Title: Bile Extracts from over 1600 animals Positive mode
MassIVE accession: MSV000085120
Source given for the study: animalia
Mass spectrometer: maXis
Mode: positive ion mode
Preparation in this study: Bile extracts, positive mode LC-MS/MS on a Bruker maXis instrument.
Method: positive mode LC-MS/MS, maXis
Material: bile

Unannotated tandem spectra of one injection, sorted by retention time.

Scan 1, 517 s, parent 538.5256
264.2682=100
200.9512=50
282.2791=37
265.2729=12
471.3442=10
200.9104=9
536.3838=9
256.2618=8
226.9437=7
280.2685=7
254.2413=7
283.2738=7
266.2636=7
281.3001=7
107.0849=7
95.0843=6
536.4924=6
535.3788=6
252.2653=6
280.2357=6
203.0955=6
311.2835=5
397.3365=5
255.1550=5
522.5043=5
298.2692=5
401.3101=5

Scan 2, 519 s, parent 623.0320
540.0032=100
623.0325=94
477.9906=37
475.9977=32
558.0112=32
455.9934=27
393.9632=24
457.9765=15
541.0040=13
413.9799=13
478.9904=12
216.9171=11
620.4991=10
331.9547=9
351.9625=9
621.4576=9
391.9755=9
477.9148=9
415.9788=9
619.4424=8
291.9378=8
353.9568=8
269.9308=8
393.9171=8
289.9421=7
212.9128=7
559.0191=7
125.9917=7
247.9317=7
354.9483=7
554.4095=7
620.4560=7
226.9492=7
287.9380=7
395.9641=6
274.9333=6

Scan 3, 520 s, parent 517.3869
233.1158=100
234.1192=10
517.3897=8
235.1292=6
264.2595=4
515.3660=4
184.8890=4
459.3484=3
252.1211=3
515.5149=3
233.0078=3
147.9915=2
456.2910=2
235.0963=2
252.8682=2
174.0988=2

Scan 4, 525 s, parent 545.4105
261.1436=100
545.4092=31
262.1436=20
253.1385=13
225.1102=10
263.1645=7
134.9954=5
543.4144=5
289.1720=4
542.3683=4
107.0886=3
216.1395=3
210.2186=3
345.2703=3
543.4935=3
184.8908=3
268.2654=3
137.0946=3
205.0916=3
320.8551=3

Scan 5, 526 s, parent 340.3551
340.3524=100
116.1054=9
111.0859=6
228.2286=5
244.2081=5
338.3380=5
102.0885=5
101.0824=5
121.1015=5
135.0721=5
142.1237=4
100.0762=4
134.9976=4
149.1352=4
97.1025=4
107.0687=4
181.1561=4
130.1217=3
138.1311=3
201.1912=3

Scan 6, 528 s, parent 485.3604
201.0863=100
485.3543=95
202.0896=33
158.9654=8
483.3961=6
184.8647=6
161.0962=6
482.3883=6
483.3591=5
158.9378=5
390.3696=5
217.1216=5
226.9452=4
205.1163=4

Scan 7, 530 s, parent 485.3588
201.0897=100
485.3544=76
201.0510=15
184.8893=10
216.9122=10
429.3322=10
202.0987=9
95.0865=6
226.9507=6
107.0844=6
133.0919=5
423.4266=5
483.3979=5

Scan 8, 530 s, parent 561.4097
561.4099=100
275.1236=10
429.3345=6
559.4000=5
264.2683=4
559.5682=3
559.5334=3
487.5066=3
559.4460=3
249.1101=3
262.2417=2
275.1586=2
123.1175=2
486.5007=2
158.9600=2
276.1693=2
184.8959=2
265.2697=2
276.1358=1
277.1340=1
518.5367=1
200.9404=1
298.3575=1
303.1432=1
531.5305=1
226.9412=1
353.2425=1
505.3641=1
133.0987=1
519.3786=1

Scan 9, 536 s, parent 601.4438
317.1708=100
601.4462=18
318.1794=14
315.1531=7
599.4455=5
319.2270=4
319.1782=4
532.4752=3
599.3882=3
158.9605=1
598.3054=1
322.2295=1
598.4587=1
533.4167=1
321.1886=1
599.3428=1
320.2176=1
315.0847=1

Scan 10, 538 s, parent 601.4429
317.1705=100
318.1745=20
601.4471=16
599.4260=6
315.1578=5
319.1766=4
319.2243=4
200.9549=3
532.4625=3
317.0713=2
291.1910=2
316.1591=1
533.4836=1
534.4848=1
320.1900=1

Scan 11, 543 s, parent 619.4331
540.0060=100
619.4361=52
617.4493=32
209.0740=31
477.9830=28
558.0047=22
475.9926=21
331.9545=16
455.9843=15
393.9772=15
415.9681=15
616.4394=14
218.9261=14
413.9743=14
325.2173=11
617.6060=10
235.1222=10
309.3151=9
455.9146=8
311.2776=8
140.0740=8
310.3106=8
493.9994=8
373.9621=8
541.0109=7
478.9915=7
95.1099=7
477.9297=7
216.9240=7
436.9688=7
158.9599=7
224.9604=7
210.0811=7
310.0239=7
349.9504=7
353.9630=6

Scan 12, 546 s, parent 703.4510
703.4448=100
226.9490=87
701.4969=58
417.2308=38
665.5321=32
701.4378=20
158.9584=18
499.3694=16
418.2350=15
666.5381=14
443.3504=11
500.3756=10
362.9140=8
576.5212=8
499.3030=8
417.1830=7
700.5137=7
263.1454=6
666.4993=6
446.2977=5
334.2428=5
701.5963=5
362.8600=5
667.4013=5
184.0769=5
261.1885=5
419.2672=5
700.4586=5
200.9498=5
317.1476=5
701.3450=5

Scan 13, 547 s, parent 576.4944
261.1424=100
262.1511=35
443.3299=23
574.4501=16
574.4996=10
211.0587=9
176.0641=9
242.8407=8
573.4395=8
147.1057=7
149.1317=7
299.1889=6
275.1268=6
291.1487=6
574.5500=6
301.3020=6
573.3943=6
109.0630=6
216.9285=6
558.5851=5
131.0811=5
172.9880=5
163.1092=5

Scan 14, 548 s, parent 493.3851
381.2586=100
493.3836=91
269.1358=25
382.2620=14
270.1365=5
223.1279=5
223.0992=5
336.7718=4
383.2687=4
158.9554=4
319.7833=4
148.9869=4
381.1113=3
152.1090=3
490.4052=3
184.8996=3
422.2123=3

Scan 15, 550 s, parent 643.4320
643.4310=100
233.0747=86
333.1653=23
641.4534=15
200.9524=14
576.5006=13
333.1399=10
234.0759=9
226.9560=8
312.2966=8
176.0642=7
334.1557=7
363.2505=6
211.1043=6
270.9431=6
385.2259=6
577.5079=6
574.4494=6
386.2081=5
321.2168=5
343.1883=5
244.9805=5
247.0954=5
331.2293=5
175.1118=5
195.0993=5
359.1861=5
102.0940=5
218.9202=5
203.1358=5
284.2687=5
300.9777=5
639.6526=5
121.0778=4
124.0761=4
363.1835=4

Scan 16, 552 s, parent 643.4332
643.4265=100
333.1690=91
233.0755=86
641.4747=37
284.2610=20
283.2661=16
389.2176=12
275.1669=12
331.1388=12
640.4731=12
234.9313=12
385.2200=12
226.9459=11
345.1979=10
443.3506=10
334.1384=10
362.2324=10
316.2603=10
387.1906=9
193.0783=9
262.1505=9
379.3417=9
204.1401=9
312.3016=9
347.2096=9
608.4974=9

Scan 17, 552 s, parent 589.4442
589.4408=100
275.1273=20
587.4479=15
587.4091=9
200.9519=6
305.1732=5
275.0933=5
158.9706=4
311.2013=4
333.2054=4
573.4724=4
317.1823=3
331.2237=3
317.1523=3
570.4336=3
276.0667=3
295.2021=3
249.1029=2
586.4371=2
303.1731=2
152.0789=2

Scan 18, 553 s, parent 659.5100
659.5162=100
657.4897=52
621.5009=23
656.4896=14
622.5139=12
221.1163=11
209.1156=10
622.4503=10
235.1235=10
321.2398=10
277.1410=9
657.4084=8
623.5144=8
343.2127=8
137.0502=7
339.2795=6
345.2091=6
341.2510=6
377.2529=5
317.2122=5
209.0833=5
226.9512=5
350.2353=4
657.3599=4
263.1287=4
333.2005=4
399.2212=4
150.0987=4
375.2230=4
620.4733=4
211.0836=4
275.1645=3
378.2568=3
221.0653=3
515.4224=3
599.4553=3

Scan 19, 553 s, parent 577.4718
577.4799=100
575.4729=36
321.2368=33
575.4037=11
270.2328=10
266.2784=9
319.2151=8
320.2332=8
574.4859=8
144.9813=6
574.4291=6
177.0705=6
462.3584=6
153.0945=6

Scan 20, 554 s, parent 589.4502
589.4431=100
275.1284=17
587.4481=14
333.1990=6
173.1296=5
587.5477=5
249.1144=5
517.4138=5
179.1622=4
284.3023=4
252.8712=4
466.0544=4

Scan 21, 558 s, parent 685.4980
401.2318=100
685.4924=40
402.2266=12
683.5284=9
683.4541=7
683.3808=6
261.1365=6
216.9211=6
403.2431=5
233.1152=5
400.2181=4
531.4048=4
546.4788=4
399.1718=4
317.2084=4
682.3713=4
264.2679=4
399.2023=4
499.3763=4
373.2171=3
158.9654=3
235.1294=3
105.0620=3
333.1799=3
375.2181=3
457.3610=3
682.5660=3
646.4467=3
670.4758=3
165.1254=3
291.1359=3

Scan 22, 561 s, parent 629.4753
317.1684=100
318.1766=17
629.4756=16
560.5011=8
561.5070=5
627.4578=3
315.1449=3
319.1783=3
319.2297=3
627.5098=2
226.9575=2
375.2503=1
347.2159=1
317.0203=1
345.2162=1

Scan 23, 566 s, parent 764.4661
158.9637=100
226.9531=53
560.5023=32
561.5068=16
761.5800=5
227.9566=5
226.9189=4
762.6164=4
562.5031=4
156.9938=4
560.3770=4
353.1821=3
225.1160=3
761.5314=3
760.5463=3
485.2782=3
294.9451=3
563.4651=3
379.2524=3
159.9371=3
562.4175=3
276.2016=2
561.6125=2
109.0959=2
545.6263=2

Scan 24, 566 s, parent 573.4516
233.1143=100
573.4496=25
234.1179=19
263.1446=7
261.1508=7
571.3889=7
570.5720=6
233.0538=6
291.1807=6
571.5764=5
571.4642=5
289.1687=5
251.1107=5
200.9531=4
289.1465=4
507.3325=4
335.2429=4
369.2993=4
175.0002=3
142.9462=3
247.2485=3

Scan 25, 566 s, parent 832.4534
226.9510=100
158.9645=47
560.5007=16
294.9395=8
561.5070=7
228.9629=5
561.4714=4
158.9240=4
184.8900=3
561.4217=3
227.9465=3
560.4127=3
829.6067=3
830.5717=3
200.9517=3
159.9716=3
529.3458=2
216.9152=2
162.0605=2
184.8630=2
218.9209=2
294.8899=2
226.8762=1
467.2266=1
219.1003=1
582.4792=1
585.4106=1
829.7095=1

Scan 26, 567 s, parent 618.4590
560.5039=100
561.5060=44
540.0017=41
477.9900=24
558.0110=21
618.4647=20
393.9574=18
616.4571=17
305.1670=14
455.9899=13
616.4240=13
307.1775=13
164.9243=12
615.4693=12
615.4155=11
264.2689=11
476.0002=11
615.5112=10
253.0959=10
289.9436=9
457.9965=9
218.9044=9
560.3913=8
291.9189=8
303.1437=8
351.9163=7
263.9397=7
416.9559=7
331.9566=7
168.0155=7
125.9921=7
241.0141=7
232.8708=7
277.2043=7
331.9817=7
317.2431=6

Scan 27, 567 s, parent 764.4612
158.9632=100
226.9516=70
560.5004=36
561.5018=16
159.9660=8
218.9107=7
216.9188=5
762.5999=5
288.0020=5
562.4875=5
422.8646=4
761.5948=4
226.8922=4
560.3268=4
760.5928=4
764.4556=4
485.2938=4
224.8879=4
425.2539=4
761.5466=4
233.1268=3
487.3041=3
232.9127=3
647.4319=3

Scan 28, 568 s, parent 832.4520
226.9509=100
158.9625=36
560.5029=17
227.9544=8
294.9420=7
216.9203=6
561.5112=6
226.8853=4
158.9276=3
560.4124=3
829.6141=3
299.0570=3
159.9686=2
422.8813=2
422.2189=2
829.5694=2
675.4283=2
830.5941=2
562.4932=2
812.6061=2
159.1392=2
336.8444=2
429.1016=2
829.5233=2
176.9763=2
234.9078=1

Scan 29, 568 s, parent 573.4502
233.1153=100
234.1165=16
233.0584=12
571.4293=10
571.5000=10
200.9425=7
251.1257=6
188.0307=6
184.8949=6
261.1401=5

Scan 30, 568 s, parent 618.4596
560.5007=100
561.4989=32
540.0056=32
615.4617=29
236.2393=18
558.0294=16
365.2074=14
331.9186=13
618.4594=13
557.9982=12
477.9689=11
539.9445=11
333.1853=10
317.1255=9
331.1866=9
455.9955=9
616.4304=9
284.9231=8
226.9537=8
335.2058=8
331.9540=8
601.9996=8
334.2285=7
615.5316=7
393.9691=7
413.3162=7
562.5043=7
475.9794=7
125.9886=6
264.2724=6
434.1566=6
615.3934=6
305.1801=6
352.9514=6
333.9531=6
364.2490=6

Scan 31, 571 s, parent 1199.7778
1199.7781=100
1197.7792=4
226.9526=2
563.2155=2
362.9194=2

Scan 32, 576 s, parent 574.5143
574.5075=100
298.2688=11
200.9520=11
205.0460=10
259.1165=6
236.1206=6
437.1842=5
176.0748=4
572.4214=4
289.1650=4
255.2247=4
572.5243=4

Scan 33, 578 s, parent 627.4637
315.1536=100
562.5151=50
560.5052=30
343.2192=29
226.9488=25
627.4594=22
216.9231=21
625.4817=20
158.9647=19
317.1688=16
218.9227=15
625.5250=13
316.1647=12
561.4891=10
350.3048=10
345.2070=10
315.0979=8
371.2430=7
624.0105=6
343.1558=6
149.9998=6
583.4662=6
227.9397=5
563.5199=5
227.0326=5
625.3992=5
316.1214=5
561.3864=5
269.2495=5
318.1505=5
624.5883=5
311.1795=5
427.3531=5
176.0742=4
458.2027=4

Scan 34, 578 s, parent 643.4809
317.1727=100
574.5176=95
575.5218=39
643.4822=38
641.4819=24
317.1376=24
605.5091=20
264.2668=18
318.1786=15
200.9511=11
262.2491=11
606.5015=11
205.0447=10
640.5203=10
605.4540=9
216.9194=8
576.5269=8
607.5323=7
206.0444=7
301.1324=7
226.9550=7
641.4097=7
332.8704=7
575.3555=7
243.9438=7
325.2219=6
121.0607=6
164.9220=6
244.9793=6
322.2546=6
575.3946=5
302.9397=5

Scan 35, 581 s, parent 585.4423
585.4504=100
226.9552=12
158.9656=11
331.2178=9
583.4722=8
529.3922=7
530.3945=7
233.1142=7
184.8758=7
583.4438=6
188.0321=6
583.5448=6
218.1263=6
256.8959=6
582.5327=6
200.9426=6
173.1334=5
242.8555=5
583.4050=5
301.2067=5
527.3788=5
135.1160=4
323.1595=4

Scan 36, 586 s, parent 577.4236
209.0780=100
577.4190=16
574.5224=13
575.5092=12
575.4645=11
209.0417=10
210.0765=10
574.4474=5
575.3942=4
209.0076=3
278.2836=3
135.0080=3
299.2001=3
529.4366=3
226.9520=2
107.0851=2
142.9381=2
303.8786=2
211.0709=2

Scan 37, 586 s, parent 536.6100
536.6099=100
264.2674=21
282.2897=9
265.2725=7
200.9556=6
533.4402=4
135.0049=4
148.0754=3
282.2446=3
166.0839=3
264.2257=3
278.2772=3
216.9260=3
133.0993=3
284.3245=3

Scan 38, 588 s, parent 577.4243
209.0788=100
577.4320=22
210.0740=9
575.4147=8
574.5236=8
142.9368=5
575.4973=5
575.4611=5
299.1773=4
370.9424=4
97.1010=3
226.9473=3
209.0163=3
299.2039=3
195.0919=3
164.9232=3

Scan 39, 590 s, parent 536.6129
536.6138=100
282.2794=45
283.2795=15
264.2696=14
265.2708=9
200.9552=8
281.2977=8
284.3342=8
299.3043=8
534.4333=7
134.9972=6
216.9145=6
284.3023=6
281.2768=4
98.1063=4
149.1181=4
129.9835=4
299.2800=4
142.9405=4
502.4866=4

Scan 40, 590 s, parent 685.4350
685.4359=100
683.5225=1
